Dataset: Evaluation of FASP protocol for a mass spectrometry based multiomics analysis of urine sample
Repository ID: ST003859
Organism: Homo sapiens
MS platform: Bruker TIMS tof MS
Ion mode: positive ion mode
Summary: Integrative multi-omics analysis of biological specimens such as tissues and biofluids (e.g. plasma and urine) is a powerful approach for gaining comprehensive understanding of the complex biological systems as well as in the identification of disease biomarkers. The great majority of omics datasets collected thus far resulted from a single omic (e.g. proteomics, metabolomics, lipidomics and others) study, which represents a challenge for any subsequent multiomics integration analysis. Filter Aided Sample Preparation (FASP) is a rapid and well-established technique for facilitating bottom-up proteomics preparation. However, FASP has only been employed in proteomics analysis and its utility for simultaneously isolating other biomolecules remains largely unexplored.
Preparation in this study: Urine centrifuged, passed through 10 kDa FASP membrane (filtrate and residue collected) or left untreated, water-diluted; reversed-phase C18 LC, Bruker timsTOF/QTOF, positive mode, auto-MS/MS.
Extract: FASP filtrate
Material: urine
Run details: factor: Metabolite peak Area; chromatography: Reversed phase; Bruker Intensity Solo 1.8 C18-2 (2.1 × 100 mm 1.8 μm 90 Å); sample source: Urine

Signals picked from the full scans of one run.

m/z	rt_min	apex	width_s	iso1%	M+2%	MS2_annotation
360.319	0.05	4.8e4	1	26	2
301.207	0.05	3.9e4	1	18	-
329.238	0.05	3.3e4	1	17	3
437.181	0.05	2.5e4	1	18	-
375.246	0.05	2.0e4	2	23	5
685.427	0.05	2.0e4	1	51	-
270.974	0.05	1.8e4	3	-	-
301.137	0.05	1.3e4	1	18	-
331.220	0.05	1.2e4	2	20	-
409.157	0.05	2.7e4	2	25	6
413.261	0.05	2.3e4	1	25	4
393.292	0.05	1.7e4	1	26	-
465.212	0.05	1.5e4	1	24	-
641.140	0.05	1.3e4	1	25	-
369.194	0.05	1.2e4	1	21	-
419.271	0.05	1.1e4	2	24	-
397.225	0.05	1.0e4	1	21	-
245.133	0.05	1.2e5	2	12	2
289.158	0.05	8.1e4	2	15	3
231.117	0.05	1.3e4	2	10	-
90.975	0.06	1.6e5	2	-	-
567.885	0.06	1.2e4	4	42	-
634.867	0.06	8.7e4	4	11	5
770.840	0.06	8.6e4	4	13	-
838.827	0.06	7.9e4	4	13	-
906.813	0.06	4.8e4	4	17	4
226.948	0.06	5.0e5	3	4	2
362.921	0.06	2.2e5	3	7	-
702.854	0.06	1.1e5	4	12	-
498.895	0.06	1.0e5	3	9	4
872.820	0.06	3.1e4	4	15	-
294.935	0.06	4.3e4	3	5	2
1076.780	0.06	1.3e4	4	-	-
430.908	0.06	2.2e5	4	8	3
566.881	0.06	1.2e5	4	-	-
804.833	0.06	3.3e4	3	-	-
736.847	0.06	2.1e4	3	14	-
1178.760	0.06	1.0e4	4	-	-
1042.787	0.07	2.4e4	4	23	-
940.807	0.07	2.1e4	4	20	-
1110.774	0.07	1.7e4	4	-	-
873.322	0.07	1.0e4	3	15	-
839.328	0.07	1.1e4	3	-	-
158.962	0.07	7.4e4	3	-	-
1008.793	0.07	1.4e4	4	-	-
974.800	0.07	3.2e4	4	19	-
303.023	0.71	1.9e4	6	34	30
127.022	0.73	2.9e4	6	15	19
142.999	0.73	2.1e4	6	6	-
56.964	0.73	1.6e4	6	-	-
242.992	0.73	1.6e4	5	-	-
129.038	0.73	1.2e4	6	-	-
84.959	0.74	8.7e4	5	1	-
68.981	0.74	4.2e4	5	-	-
71.951	0.74	2.7e4	6	-	-
258.969	0.74	2.1e4	6	22	-
86.992	0.74	1.7e4	5	12	-
83.033	0.74	1.4e4	5	-	-
145.015	0.74	1.1e4	6	7	-
198.937	0.75	5.6e4	5	17	15
256.978	0.75	2.4e4	5	18	-
243.017	0.75	2.4e4	5	-	-
241.001	0.75	1.9e4	6	-	-
182.960	0.75	1.8e4	5	-	-
258.994	0.75	1.4e4	6	21	27
312.916	0.75	1.1e4	6	31	30
272.955	0.75	1.0e4	5	10	-
214.915	0.76	6.2e4	6	5	2
328.893	0.76	1.7e4	6	18	21
458.849	0.76	1.6e4	5	22	22
442.872	0.76	1.4e4	5	34	38
344.871	0.76	1.3e4	5	8	-
418.872	0.80	1.2e4	5	15	15
334.910	0.80	1.1e4	5	20	17
350.886	0.80	1.0e4	5	10	12
272.941	0.81	1.3e4	6	20	-
304.890	0.82	5.2e4	5	9	16
288.916	0.82	4.3e4	5	9	11
424.889	0.82	1.6e4	5	19	20
320.864	0.83	3.1e4	5	10	23
440.863	0.83	1.8e4	4	14	-
90.975	0.83	1.1e4	7	-	-
242.922	0.84	4.5e4	5	4	9
258.896	0.85	4.2e4	4	4	15
226.949	0.85	2.3e4	5	6	-
274.869	0.85	1.8e4	4	5	26
38.963	0.86	5.7e4	13	-	-
122.923	0.86	3.2e4	4	-	-
248.868	0.88	1.8e4	3	-	-
264.841	0.88	1.4e4	2	-	-
189.157	0.88	1.1e4	7	16	-	C9H21N2O2+
232.894	0.89	1.1e4	5	-	-
112.894	0.92	7.1e4	12	-	-
96.920	0.92	1.0e4	13	-	-
114.891	0.93	3.3e4	12	-	-
80.947	1.00	1.2e4	14	-	-
219.024	1.07	1.3e4	7	-	-
152.020	1.11	5.5e4	6	4	9
76.075	1.11	1.2e4	7	-	-
249.104	1.14	7.4e4	7	10	-
265.077	1.14	6.2e4	6	11	9
162.110	1.15	1.3e4	7	8	-	C7H16NO3+
114.064	1.17	8.7e4	8	5	-	C4H8N3O+
136.046	1.17	4.1e4	8	7	-
44.049	1.17	1.8e4	8	4	-
227.122	1.20	3.4e4	8	11	-
203.147	1.26	5.8e4	7	9	1	C8H19N4O2+
138.053	1.27	9.9e3	15	-	-	C7H8NO2+
229.126	1.28	2.7e4	6	11	2	C9H17N4O3+
144.100	1.32	2.2e4	11	12	-
365.100	1.34	1.9e4	11	-	-
229.115	1.46	8.9e4	12	14	2
70.064	1.46	2.3e4	11	-	-
259.089	1.49	2.2e4	9	13	-
127.048	1.49	1.0e4	9	8	-	C5H7N2O2+
274.088	1.49	1.0e4	21	-	-
212.100	1.53	4.8e4	10	10	2	C9H14N3O3+
242.012	1.54	1.2e4	17	10	-	C6H12NO5S2+
124.085	1.54	1.1e4	9	11	-	C6H10N3+
203.136	1.55	5.9e4	10	13	1	C9H19N2O3+
160.131	1.55	1.4e4	9	-	-	C8H18NO2+
231.167	1.56	1.2e4	10	-	-
86.095	1.65	1.8e4	9	7	-
217.152	1.72	1.6e5	10	14	1
84.080	1.75	1.5e4	20	9	-	C5H10N+
217.127	1.77	1.4e5	9	11	5
156.075	1.78	1.3e4	8	-	-
278.120	1.79	1.5e4	10	-	-	C11H20NO7+
204.120	1.80	1.5e5	9	14	2
269.121	1.80	1.0e5	9	14	2	C11H16N4O4 [M+H]+
145.048	1.80	1.0e4	8	11	-
85.027	1.82	3.7e4	8	-	-
60.080	1.82	1.8e4	10	-	-
256.100	1.85	1.1e4	13	-	-
191.042	1.91	1.8e4	11	-	-
155.043	1.91	1.4e4	14	14	-
209.053	1.92	6.8e4	14	-	-	C9H9N2O4+
245.073	1.92	4.2e4	13	12	-	C9H13N2O6+
179.043	1.92	1.6e4	13	12	-
267.055	1.94	3.6e4	14	12	-
142.084	1.97	1.4e4	20	-	-	C7H12NO2+
357.045	1.98	1.2e4	14	13	8
344.140	1.99	1.7e4	18	-	-
181.069	2.14	3.3e4	14	9	-	C7H9N4O2+
199.080	2.14	1.4e4	11	9	-	C7H11N4O3+
247.136	2.14	1.4e4	3	-	-
261.141	2.14	1.3e4	17	-	-
351.154	2.14	1.1e4	4	17	-
286.136	2.15	7.1e4	3	16	2
70.064	2.15	3.6e4	5	4	-
96.043	2.15	1.9e4	4	5	-	C5H6NO+
188.100	2.15	1.9e4	9	11	-	C7H14N3O3+
230.122	2.15	1.7e4	4	10	-
126.064	2.15	1.7e4	4	6	-	C5H8N3O+
84.080	2.15	1.3e4	5	-	-	C5H10N+
154.095	2.15	1.1e4	4	10	-
229.151	2.16	7.4e5	5	14	2
229.579	2.16	1.3e4	4	-	-
247.126	2.18	1.2e4	3	16	-
282.116	2.20	2.3e5	5	16	2	C11H16N5O4+
150.075	2.20	6.9e4	5	8	-
302.083	2.21	3.4e4	5	16	3
72.080	2.21	1.4e4	11	6	-
215.136	2.21	1.2e4	19	15	-
220.116	2.21	2.1e4	6	12	-
126.053	2.21	1.0e4	6	9	-
169.033	2.24	1.6e5	11	7	-	C5H5N4O3+
341.043	2.24	1.4e4	8	14	10
361.058	2.25	2.6e4	8	14	-
210.058	2.27	3.6e4	10	-	-
337.059	2.27	1.2e4	9	-	-	C10H9N8O6+
61.039	2.28	2.8e4	12	-	-
68.996	2.29	1.0e4	17	-	-
215.013	2.30	3.2e4	19	8	-
166.070	2.31	2.4e4	7	10	-
262.125	2.32	5.2e4	9	13	2
130.048	2.37	3.0e4	12	8	-	C5H8NO3+
137.044	2.38	1.9e4	9	6	2
346.120	2.42	4.3e4	9	16	5
235.116	2.51	1.6e4	13	14	-
220.117	2.53	1.1e4	16	13	-	C9H18NO5+
231.142	2.58	3.4e4	14	11	-
202.116	2.75	3.7e4	50	-	-	C8H16N3O3+
469.099	2.75	2.8e4	18	21	10
70.064	2.75	1.8e4	26	-	-
218.111	2.79	1.0e4	17	-	-
262.125	2.83	1.1e4	19	-	-	CAR 4:1;O2, C11H19NO6 [M+H]+
182.079	3.09	3.3e4	18	11	-	C9H12NO3+
204.131	3.11	1.7e4	19	-	-
288.115	3.18	1.3e4	22	-	-	C11H18N3O6+
271.136	3.32	1.0e4	14	13	-
240.106	3.33	1.9e4	18	-	-
256.089	3.39	1.2e4	20	-	-
304.062	3.44	1.7e4	21	14	5
276.067	3.47	9.9e3	19	15	-
322.072	3.48	3.3e4	22	14	-	C11H16NO10+
344.054	3.48	1.4e4	23	15	-	C11H15NNaO10+
286.052	3.48	1.1e4	17	-	-
300.151	3.56	4.4e4	13	17	-	C13H22N3O5+
227.074	3.58	9.8e3	19	12	-
